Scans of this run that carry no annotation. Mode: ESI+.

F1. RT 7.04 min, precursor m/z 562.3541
mz,intensity
89.0594,24
121.0625,17
133.0860,31
347.1091,30
407.2047,32
451.2315,27
529.3201,100
529.8198,52
530.3248,16
537.2976,18

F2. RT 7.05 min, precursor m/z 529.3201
mz,intensity
89.0595,1
121.0632,2
133.0837,1
247.2050,1
407.2011,1
466.2493,1
526.3074,2
526.8137,2
527.3217,2
529.3198,100

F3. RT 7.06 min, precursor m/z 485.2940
mz,intensity
89.0584,1
121.0640,3
133.0849,1
247.2033,1
287.1462,2
435.2243,1
482.2832,4
482.7866,4
483.2860,1
485.2924,100

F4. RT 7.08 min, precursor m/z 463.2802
mz,intensity
89.0590,4
133.0858,4
199.0939,3
287.1473,3
379.1664,5
397.1732,3
460.2701,7
460.7692,6
461.2695,3
463.2799,100

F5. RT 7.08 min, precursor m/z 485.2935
mz,intensity
121.0638,4
133.0840,3
247.2094,2
271.1572,2
341.3048,5
342.3087,3
482.2834,4
482.7885,5
483.2904,3
485.2931,100

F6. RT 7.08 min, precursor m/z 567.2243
mz,intensity
233.0768,5
347.1116,26
348.1161,5
445.1872,19
446.1915,4
541.3250,2
563.8647,8
564.3684,4
564.8629,2
567.2243,100

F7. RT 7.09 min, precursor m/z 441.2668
mz,intensity
121.0632,10
233.0676,14
331.1743,10
365.0396,9
385.1813,70
386.1864,12
438.2595,17
438.7621,13
441.2670,100

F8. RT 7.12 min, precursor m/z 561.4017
mz,intensity
89.0606,1
133.0851,2
385.1779,1
529.3216,2
529.8240,1
541.3267,1
541.6576,2
558.3305,2
559.3450,1
561.4014,100

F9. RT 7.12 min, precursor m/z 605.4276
mz,intensity
133.0872,1
277.1013,1
573.3460,5
573.8494,2
585.3468,1
602.3714,3
602.8537,2
603.3594,3
603.8640,1
605.4290,100

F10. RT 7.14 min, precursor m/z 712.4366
mz,intensity
89.0608,2
133.0859,4
144.0776,1
261.2242,1
708.5022,2
709.4389,1
709.5005,4
710.4154,1
710.5063,2
712.4360,100

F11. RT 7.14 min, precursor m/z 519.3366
mz,intensity
517.3751,100
519.3358,80

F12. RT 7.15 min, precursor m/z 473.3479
mz,intensity
89.0580,1
233.0689,1
250.7920,1
427.3210,1
451.2288,1
471.2782,1
473.3486,100

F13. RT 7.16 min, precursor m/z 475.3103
mz,intensity
473.3478,100
475.3091,72

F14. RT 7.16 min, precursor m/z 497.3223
mz,intensity
89.0615,1
133.0864,2
379.1630,1
397.1720,1
415.1832,1
433.2010,1
494.3075,2
494.8116,2
495.3170,2
497.3221,100

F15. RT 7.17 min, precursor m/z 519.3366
mz,intensity
516.3262,2
516.8294,2
517.3760,40
519.3353,100

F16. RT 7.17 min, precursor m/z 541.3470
mz,intensity
89.0591,2
133.0849,3
145.0188,1
233.0689,1
385.1805,1
538.3378,2
538.8438,2
539.3138,2
539.6484,1
541.3484,100

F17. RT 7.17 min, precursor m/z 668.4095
mz,intensity
89.0594,1
133.0858,2
261.2231,1
664.4771,2
665.4132,1
665.4777,11
665.9053,1
666.3959,1
666.4811,3
668.4091,100

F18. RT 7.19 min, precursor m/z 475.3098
mz,intensity
472.2982,6
472.8014,4
473.3470,37
475.3095,100

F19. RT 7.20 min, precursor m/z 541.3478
mz,intensity
85.1018,1
89.0568,1
133.0853,2
475.3195,1
483.2902,1
538.3456,2
538.8385,1
539.3132,1
539.3393,1
541.3492,100

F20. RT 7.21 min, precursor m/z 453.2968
mz,intensity
89.0592,2
133.0862,1
174.0737,1
233.0700,2
277.0982,2
385.1819,1
450.2845,9
450.7910,3
451.2929,2
453.2956,100

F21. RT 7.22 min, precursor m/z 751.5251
mz,intensity
749.5082,1
751.5252,100

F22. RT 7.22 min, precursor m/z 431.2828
mz,intensity
89.0591,7
177.1143,2
233.0672,2
277.0954,4
428.2757,11
428.7724,6
429.3207,28
429.7786,2
431.2824,100

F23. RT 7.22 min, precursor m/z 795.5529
mz,intensity
795.5516,100

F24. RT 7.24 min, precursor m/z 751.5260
mz,intensity
751.5257,100

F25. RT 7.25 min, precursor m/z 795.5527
mz,intensity
795.5521,100

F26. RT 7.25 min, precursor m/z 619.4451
mz,intensity
331.9566,1
393.9724,2
413.9805,1
455.9916,2
475.9977,2
477.9943,4
540.0091,9
558.0220,3
617.4277,1
619.4451,100

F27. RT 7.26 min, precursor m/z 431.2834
mz,intensity
89.0596,5
102.0652,3
133.0864,4
177.1152,3
233.0773,5
428.2717,12
428.7759,9
429.2763,5
429.3196,27
431.2827,100

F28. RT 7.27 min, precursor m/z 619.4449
mz,intensity
331.9563,1
393.9731,2
413.9807,1
415.9767,1
455.9905,2
475.9967,2
477.9922,3
540.0104,8
558.0201,3
619.4447,100

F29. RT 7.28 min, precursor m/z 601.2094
mz,intensity
89.0584,4
133.0847,3
233.0791,41
234.0844,6
381.0963,35
382.1019,9
479.1724,12
480.1733,4
563.8568,4
601.2090,100

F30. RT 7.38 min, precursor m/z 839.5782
mz,intensity
837.5671,2
839.5777,100

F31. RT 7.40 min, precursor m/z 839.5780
mz,intensity
837.5620,1
839.5782,100

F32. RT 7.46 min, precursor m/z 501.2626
mz,intensity
215.0452,26
345.1453,5
371.1246,13
399.1930,12
401.2046,7
427.1886,12
445.1989,28
446.2022,5
498.3253,7
501.2619,100

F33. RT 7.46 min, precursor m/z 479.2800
mz,intensity
109.0043,5
136.9994,52
191.0112,18
200.9949,14
219.0053,100
220.0104,6
237.0173,5
293.0798,7
476.3120,15
477.3223,14

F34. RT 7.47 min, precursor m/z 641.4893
mz,intensity
85.1014,4
89.0588,15
133.0858,25
177.1126,11
325.2008,100
326.2036,22
337.1063,75
338.1106,13
341.1732,11
575.4183,5

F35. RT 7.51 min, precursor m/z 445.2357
mz,intensity
179.0679,37
259.0351,30
287.1033,9
315.0980,38
333.1094,21
343.1661,11
389.1719,46
390.1759,9
443.3370,65
445.2350,100

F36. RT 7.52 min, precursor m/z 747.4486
mz,intensity
389.1727,9
445.2355,100
446.2383,25
447.2412,4

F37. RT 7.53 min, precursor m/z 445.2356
mz,intensity
179.0676,12
259.0352,11
315.0982,12
333.1085,6
389.1724,12
443.3371,100
445.2354,27

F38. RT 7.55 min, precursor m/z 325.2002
mz,intensity
184.2035,9
186.2218,100
187.2244,14
325.2022,38

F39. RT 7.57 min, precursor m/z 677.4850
mz,intensity
135.0041,1
184.0730,5
337.1035,1
365.1426,1
619.4495,2
635.4140,1
675.4075,1
675.4641,1
675.8981,2
677.4855,100

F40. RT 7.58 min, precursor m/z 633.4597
mz,intensity
337.1097,1
631.3784,1
631.4429,1
633.4578,100

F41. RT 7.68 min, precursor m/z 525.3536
mz,intensity
133.0860,2
339.2895,3
522.3439,2
525.3544,100

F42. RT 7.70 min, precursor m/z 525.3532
mz,intensity
89.0561,2
339.2955,3
340.2989,2
522.6052,2
525.3538,100

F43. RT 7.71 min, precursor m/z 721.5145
mz,intensity
699.7114,3
719.4701,3
721.5127,100

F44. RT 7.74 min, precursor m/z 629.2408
mz,intensity
105.0334,3
261.1091,35
262.1132,6
287.0908,3
409.1275,33
410.1272,6
507.1971,7
626.3270,3
627.4379,3
629.2405,100

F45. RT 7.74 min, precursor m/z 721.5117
mz,intensity
337.1093,6
497.2863,6
718.4561,6
719.3948,5
721.5101,100

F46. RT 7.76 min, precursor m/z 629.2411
mz,intensity
261.1087,38
262.1139,7
287.0912,6
409.1287,31
410.1286,6
507.2035,14
626.0024,4
626.3455,4
627.3925,4
629.2416,100

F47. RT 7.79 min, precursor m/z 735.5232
mz,intensity
732.9681,5
733.4645,8
733.5339,7
735.5208,100

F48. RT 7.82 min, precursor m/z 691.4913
mz,intensity
184.0756,5
688.4647,5
691.4944,100

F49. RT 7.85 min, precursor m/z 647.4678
mz,intensity
337.1085,15
645.4000,5
647.4720,100

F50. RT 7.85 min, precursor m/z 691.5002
mz,intensity
184.0701,5
337.1014,4
688.4808,5
689.4350,7
691.5010,100

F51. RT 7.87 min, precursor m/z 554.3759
mz,intensity
554.3745,100
554.8746,70

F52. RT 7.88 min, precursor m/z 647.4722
mz,intensity
217.1010,4
337.1057,12
531.2618,4
647.4735,100

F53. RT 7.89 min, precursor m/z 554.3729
mz,intensity
117.0920,2
551.3676,2
551.6486,2
554.3727,100

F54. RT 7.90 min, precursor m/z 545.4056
mz,intensity
117.0902,3
175.1306,3
545.4055,100

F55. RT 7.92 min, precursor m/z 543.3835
mz,intensity
117.0909,100
389.2615,44

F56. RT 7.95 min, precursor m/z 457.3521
mz,intensity
245.2265,6
295.1877,8
313.2072,5
325.2890,7
369.3148,6
421.3526,12
439.3525,6
457.3532,100

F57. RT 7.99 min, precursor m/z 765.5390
mz,intensity
765.5397,100

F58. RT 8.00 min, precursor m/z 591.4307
mz,intensity
411.3642,100
412.3678,41
429.3708,4
589.4355,22

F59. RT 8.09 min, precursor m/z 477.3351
mz,intensity
251.0479,36
307.1122,27
363.1720,27
364.1758,7
477.3368,100

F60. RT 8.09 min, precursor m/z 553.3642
mz,intensity
311.3003,5
550.3821,12
550.6297,29
551.2927,7
551.4036,7
551.6329,15
553.3643,100

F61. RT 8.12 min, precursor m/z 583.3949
mz,intensity
580.3918,2
581.2977,3
583.3969,100

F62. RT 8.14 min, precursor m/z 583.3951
mz,intensity
558.0078,1
583.3943,100

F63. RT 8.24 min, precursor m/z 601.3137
mz,intensity
179.0675,11
259.0354,14
315.0978,39
471.1779,12
499.2453,13
501.2597,5
527.2389,16
528.2424,5
545.2501,17
601.3145,100

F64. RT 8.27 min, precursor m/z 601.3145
mz,intensity
179.0672,20
259.0346,25
315.0971,62
316.1004,9
443.1841,7
471.1778,13
499.2454,20
527.2415,21
545.2497,19
601.3143,100

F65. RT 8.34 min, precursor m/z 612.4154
mz,intensity
283.2709,4
317.1768,4
609.3440,12
609.4285,4
610.3490,9
612.4190,100

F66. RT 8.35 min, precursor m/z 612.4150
mz,intensity
283.2619,2
284.2663,3
609.3384,7
610.3583,3
612.4152,100

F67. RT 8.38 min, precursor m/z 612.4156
mz,intensity
269.1325,2
283.2633,2
315.0993,1
609.3444,6
610.3383,3
612.4156,100

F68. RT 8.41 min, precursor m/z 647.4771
mz,intensity
337.1059,10
612.4178,7
612.9337,3
613.4123,4
644.4277,4
647.4742,100

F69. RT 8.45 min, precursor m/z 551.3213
mz,intensity
393.1887,3
449.2540,12
450.2528,4
451.2713,4
452.2665,2
477.2483,8
478.2464,3
495.2640,4
549.3071,5
551.3214,100

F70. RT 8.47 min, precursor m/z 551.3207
mz,intensity
393.1958,2
395.2075,2
421.1849,4
449.2520,12
451.2670,7
477.2469,11
478.2495,3
495.2651,5
549.3033,4
551.3203,100

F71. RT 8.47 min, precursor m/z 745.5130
mz,intensity
184.0700,8
745.5085,100

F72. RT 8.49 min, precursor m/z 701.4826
mz,intensity
109.1513,2
701.4855,100

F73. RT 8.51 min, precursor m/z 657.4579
mz,intensity
654.4486,1
657.4564,100

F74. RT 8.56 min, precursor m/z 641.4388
mz,intensity
283.2624,3
311.2935,4
312.3014,3
337.1079,3
611.4158,3
641.4379,100

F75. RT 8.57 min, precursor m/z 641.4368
mz,intensity
283.2634,3
284.2615,2
639.3895,3
639.4450,2
641.4368,100

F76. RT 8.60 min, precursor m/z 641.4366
mz,intensity
283.2635,2
311.2921,1
638.6031,2
639.3908,1
641.4359,100

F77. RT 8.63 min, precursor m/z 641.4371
mz,intensity
283.2682,1
311.2924,1
337.1070,1
641.4371,100

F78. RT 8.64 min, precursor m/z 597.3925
mz,intensity
373.2324,2
574.3868,8
574.8931,4
575.8942,2
597.3927,100

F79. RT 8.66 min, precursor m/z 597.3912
mz,intensity
574.3912,10
574.9025,4
575.3898,4
597.3898,100

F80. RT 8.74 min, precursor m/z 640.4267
mz,intensity
604.8983,2
638.6079,2
640.4280,100

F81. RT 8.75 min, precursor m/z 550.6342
mz,intensity
550.6309,100

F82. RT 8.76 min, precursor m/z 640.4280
mz,intensity
283.2607,3
311.2941,4
312.3008,2
590.8942,2
640.4276,100

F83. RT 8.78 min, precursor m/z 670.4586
mz,intensity
312.2969,3
667.4020,2
670.4565,100

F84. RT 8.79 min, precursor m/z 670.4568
mz,intensity
641.9354,1
667.5195,2
667.6227,1
670.4577,100

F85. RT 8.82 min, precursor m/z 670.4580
mz,intensity
668.3912,1
670.4576,100

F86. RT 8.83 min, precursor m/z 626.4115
mz,intensity
478.9926,5
541.0109,11
623.0345,100
624.0351,22
626.4137,53

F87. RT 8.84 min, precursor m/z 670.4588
mz,intensity
667.4087,1
670.4588,100

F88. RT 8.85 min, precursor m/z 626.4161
mz,intensity
541.0091,13
603.4109,8
623.0350,100
624.0351,26
626.4129,72

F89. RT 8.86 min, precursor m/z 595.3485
mz,intensity
465.2075,5
539.2899,16
558.0148,4
593.3324,6
593.5998,4
595.3483,100

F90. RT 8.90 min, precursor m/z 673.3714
mz,intensity
669.9536,8
670.4592,100
670.9600,75
671.4625,28
673.3733,6

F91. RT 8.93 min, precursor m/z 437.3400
mz,intensity
184.8880,4
287.2413,5
423.3568,4
437.3422,100

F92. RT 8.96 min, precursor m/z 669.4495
mz,intensity
197.0082,2
311.2955,2
666.7379,2
667.0844,2
667.4084,3
669.4498,100

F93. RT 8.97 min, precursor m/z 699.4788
mz,intensity
697.4642,7
699.4777,100

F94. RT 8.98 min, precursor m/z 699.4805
mz,intensity
337.1072,2
697.4755,2
699.4786,100

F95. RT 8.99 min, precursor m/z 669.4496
mz,intensity
311.2964,5
312.2926,4
667.4116,5
667.4916,4
669.4498,100

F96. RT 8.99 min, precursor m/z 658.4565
mz,intensity
115.0749,11
329.1920,5
387.2366,6
445.2818,4
632.9429,5
655.4332,100
655.9313,64
656.4379,42
656.9353,13

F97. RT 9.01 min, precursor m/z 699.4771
mz,intensity
115.0729,1
184.8916,1
255.1536,1
699.4767,100

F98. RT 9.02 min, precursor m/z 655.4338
mz,intensity
337.0946,2
632.4265,6
632.9305,5
633.4355,2
655.4315,100

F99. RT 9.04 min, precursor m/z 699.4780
mz,intensity
698.4833,1
699.2979,1
699.4773,100
699.8332,1

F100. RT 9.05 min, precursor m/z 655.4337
mz,intensity
284.8097,1
337.1059,1
338.1069,2
632.4404,5
632.9342,6
633.4364,2
653.9313,1
655.4323,100

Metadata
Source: Homo sapiens
Instrument: maXis
Clinical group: pregnant
Treatment: after probiotic supplement
Method: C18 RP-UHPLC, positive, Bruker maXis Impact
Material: vaginal swab
Study: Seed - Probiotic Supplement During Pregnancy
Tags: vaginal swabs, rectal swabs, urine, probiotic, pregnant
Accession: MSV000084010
